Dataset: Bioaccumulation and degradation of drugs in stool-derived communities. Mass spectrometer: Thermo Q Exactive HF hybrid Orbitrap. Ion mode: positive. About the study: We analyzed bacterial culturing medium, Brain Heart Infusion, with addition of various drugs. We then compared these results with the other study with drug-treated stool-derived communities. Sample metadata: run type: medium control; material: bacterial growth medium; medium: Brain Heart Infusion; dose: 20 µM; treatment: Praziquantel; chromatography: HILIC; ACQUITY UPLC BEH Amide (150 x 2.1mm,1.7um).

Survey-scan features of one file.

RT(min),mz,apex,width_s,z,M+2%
2.30,553.3347,1.9e6,6,1,-
2.30,404.1348,1.8e6,3,-,-
2.30,471.2010,1.8e6,2,-,-
2.30,437.2163,1.6e6,4,-,-
2.30,244.0927,1.5e6,2,-,-
2.30,117.1024,1.4e6,1,-,-
2.30,146.1652,1.4e6,6,-,-
2.31,290.8473,4.8e6,3,-,-
2.31,206.8859,3.6e6,2,-,-
2.31,411.0483,2.3e6,1,-,-
2.31,124.9227,2.3e6,2,-,-
2.31,252.0457,2.1e6,3,-,-
2.31,433.2446,2.1e6,3,-,-
2.31,100.0760,1.8e6,5,-,-
2.31,114.0915,1.8e6,3,-,-
2.31,495.0108,1.3e6,2,-,-
2.31,301.0953,1.3e6,5,-,-
2.31,302.1500,1.3e6,3,-,-
2.31,331.1167,1.3e6,2,-,-
2.31,201.0890,9.3e5,4,-,-
2.31,79.9902,6.9e5,3,-,-
2.32,293.9733,1.8e6,2,-,-
2.32,459.8980,1.5e6,2,-,-
2.32,292.8453,1.5e6,2,-,-
2.32,403.1494,1.2e6,2,-,-
2.32,365.1934,6.6e5,2,-,-
2.32,587.3191,5.9e5,3,-,-
2.32,441.2346,4.6e5,2,-,-
2.32,375.9365,4.1e6,2,-,-
2.32,377.0644,3.9e6,2,-,-
2.32,465.1748,1.7e6,2,-,-
2.32,461.0255,1.7e6,2,-,-
2.32,345.1846,1.4e6,2,-,-
2.32,87.0939,1.1e6,4,-,-
2.32,249.1269,9.9e5,2,-,-
2.32,543.8597,9.6e5,2,-,-
2.32,302.5194,7.1e5,5,-,-
2.32,107.0706,4.2e5,4,-,-
2.33,265.1118,3.7e6,3,1,-
2.33,132.5282,2.6e6,2,-,-
2.33,173.1286,2.5e6,3,-,-
2.33,427.2187,2.4e6,2,-,-
2.33,399.2603,2.3e6,7,-,-
2.33,377.9345,1.5e6,2,-,-
2.33,379.0626,8.6e5,2,-,-
2.33,442.2658,7.2e5,3,-,-
2.33,202.1226,5.3e5,2,-,-
2.34,209.1284,2.7e6,2,-,-
2.34,195.1606,2.1e6,2,-,-
2.34,242.1611,2.1e6,2,-,-
2.34,431.2320,1.3e6,3,-,-
2.34,227.1522,1.1e6,2,-,-
2.34,334.1793,8.9e5,2,-,-
2.34,469.1883,7.9e5,4,-,-
2.34,171.1493,5.4e5,4,-,-
2.34,86.0910,5.4e5,4,-,-
2.34,114.0664,5.4e5,4,-,-
2.34,282.8158,5.2e5,2,-,-
2.34,305.0664,1.8e6,3,-,-
2.34,524.3081,1.7e6,4,1,-
2.34,391.2079,1.3e6,3,-,-
2.34,370.1740,1.2e6,4,-,-
2.34,548.3068,1.1e6,2,-,-
2.34,359.2290,1.1e6,2,-,-
2.34,728.4055,7.2e5,2,-,-
2.34,264.1109,6.9e5,3,-,-
2.34,687.3820,5.2e5,2,-,-
2.34,463.2551,4.0e5,2,-,-
2.35,295.1653,3.0e6,3,1,-
2.35,300.0417,1.9e6,3,-,-
2.35,618.2592,1.9e6,2,-,-
2.35,150.0582,7.6e5,3,-,-
2.35,171.1129,7.0e5,2,-,-
2.35,669.3934,6.5e5,2,-,-
2.35,616.8409,4.2e5,2,-,-
2.36,330.1661,3.7e6,5,-,-
2.36,203.2232,3.4e6,3,1,-
2.36,69.0703,2.2e6,1,-,-
2.36,360.1918,1.7e6,2,-,-
2.36,196.0969,1.7e6,2,-,-
2.36,230.1520,1.2e6,2,-,-
2.36,562.2900,9.4e5,2,-,-
2.36,656.2148,9.0e5,2,-,-
2.36,384.1895,8.2e5,2,-,-
2.36,397.1849,7.9e5,2,-,-
2.36,607.3812,5.6e5,2,-,-
2.37,144.1019,3.5e6,2,-,-
2.37,233.0437,2.2e6,2,-,-
2.37,550.7926,1.8e6,2,2,-
2.37,588.3505,1.8e6,2,-,-
2.37,368.1221,1.5e6,3,-,-
2.37,239.1139,1.2e6,2,-,-
2.37,711.3602,1.2e6,2,2,-
2.37,631.3452,1.2e6,2,-,-
2.37,765.4871,9.9e5,2,-,-
2.37,286.1399,7.9e5,4,-,-
2.37,669.3014,7.3e5,2,-,-
2.37,600.2462,6.1e5,2,-,-
2.37,333.1212,5.7e5,2,-,-
2.37,235.1190,4.6e5,2,-,-
2.37,585.2533,4.5e5,2,-,-
2.37,340.1636,4.5e6,2,-,-
2.37,182.0812,3.1e6,2,-,-
2.37,212.1394,2.1e6,2,-,-
2.37,461.2607,1.9e6,3,-,-
2.37,160.0970,1.6e6,2,-,-
2.37,270.1562,1.4e6,3,-,-
2.37,626.3081,7.0e5,4,-,-
2.38,313.1277,4.2e6,2,-,-
2.38,322.1763,3.8e6,2,-,-
2.38,360.1321,3.6e6,2,-,-
2.38,838.4455,3.3e6,2,-,-
2.38,318.2022,2.2e6,2,-,-
2.38,131.6775,1.8e6,2,-,-
2.38,356.1582,1.6e6,2,-,-
2.38,358.1196,1.5e6,2,-,-
2.38,614.3065,1.3e6,4,-,-
2.38,130.0866,1.2e6,3,-,-
2.38,124.0871,1.0e6,3,-,-
2.38,80.0499,8.4e5,2,-,-
2.38,242.1138,8.3e5,2,-,-
2.38,204.1233,7.9e5,2,-,-
2.38,102.0917,7.5e5,2,-,-
2.39,329.1821,4.5e6,2,-,-
2.39,326.2077,3.7e6,4,-,-
2.39,553.2986,3.6e6,2,-,-
2.39,320.1637,3.0e6,2,-,-
2.39,275.1715,2.7e6,2,-,-
2.39,346.2341,2.5e6,3,-,-
2.39,617.3296,2.1e6,2,-,-
2.39,859.3965,1.8e6,1,-,-
2.39,547.2979,1.3e6,2,-,-
2.39,199.1079,7.9e5,2,-,-
2.40,249.1269,4.1e6,3,-,-
2.40,257.1474,2.7e6,2,-,-
2.40,821.4403,2.0e6,3,-,-
2.40,462.3035,3.5e6,2,-,-
2.40,443.2865,3.2e6,2,-,-
2.40,236.1623,2.3e6,2,-,-
2.41,117.7255,1.8e6,3,-,-
2.41,140.0682,1.8e6,3,-,-
2.42,292.1658,4.1e6,2,-,-
2.42,62.0606,3.8e6,2,-,-
2.42,70.0657,3.1e6,2,-,-
2.42,326.1479,3.0e6,3,-,-
2.42,673.2955,2.1e6,4,-,-
2.42,159.0766,1.4e6,2,-,-
2.42,200.1647,1.1e6,3,-,-
2.43,600.2469,3.5e6,2,-,-
2.43,224.1395,2.5e6,2,-,-
2.43,805.3914,2.3e6,2,-,-
2.43,300.1920,2.0e6,3,-,-
2.43,230.1581,1.9e6,3,-,-
2.43,243.1091,1.7e6,2,-,-
2.43,510.3291,1.5e6,2,-,-
2.43,284.1972,1.4e6,2,-,-
2.43,389.2398,1.3e6,2,-,-
2.43,399.2607,1.1e6,2,-,-
2.43,371.2295,1.0e6,2,-,-
2.43,64.0382,1.0e6,2,-,-
2.44,747.3390,3.0e6,2,1,-
2.44,553.3350,2.2e6,4,-,-
2.44,74.0969,2.1e6,5,-,-
2.44,146.0813,1.9e6,3,-,-
2.44,518.2648,1.8e6,2,-,-
2.44,450.2454,1.5e6,2,-,-
2.44,87.0267,1.5e6,2,-,-
2.44,145.0973,1.4e6,2,-,-
2.44,383.2292,8.4e5,2,-,-
2.44,380.1934,7.8e5,2,-,-
2.44,150.5746,6.7e5,2,-,-
2.44,370.1744,4.3e5,3,-,-
2.44,102.0553,4.8e6,3,-,-
2.44,151.0580,3.4e6,2,-,-
2.44,276.1345,2.9e6,2,-,-
2.44,242.1135,1.9e6,2,-,-
2.44,254.1613,1.6e6,2,-,-
2.44,554.3328,1.5e6,2,-,-
2.44,141.0820,1.4e6,2,-,-
2.44,610.3565,1.1e6,2,-,-
2.44,814.4561,1.0e6,2,-,-
2.44,401.2876,8.8e5,2,-,-
2.44,157.1023,8.7e5,2,-,-
2.44,166.0534,8.5e5,2,-,-
2.44,314.2076,8.3e5,2,-,-
2.44,172.1081,6.9e5,2,-,-
2.44,134.0314,6.5e5,2,-,-
2.44,473.2976,6.3e5,2,-,-
2.44,795.4252,6.1e5,2,-,-
2.44,675.4193,4.3e5,2,-,-
2.44,284.1719,3.7e5,2,-,-
2.45,195.1606,3.0e6,2,1,-
2.45,796.3641,2.2e6,2,1,-
2.45,417.2135,1.9e6,2,-,-
2.45,221.0921,1.8e6,2,-,-
2.45,306.1469,1.7e6,2,-,-
2.45,470.2977,1.5e6,4,-,-
2.45,148.0428,1.1e6,3,-,-
2.45,357.1771,9.1e5,4,-,-
2.45,241.1549,9.1e5,2,-,-
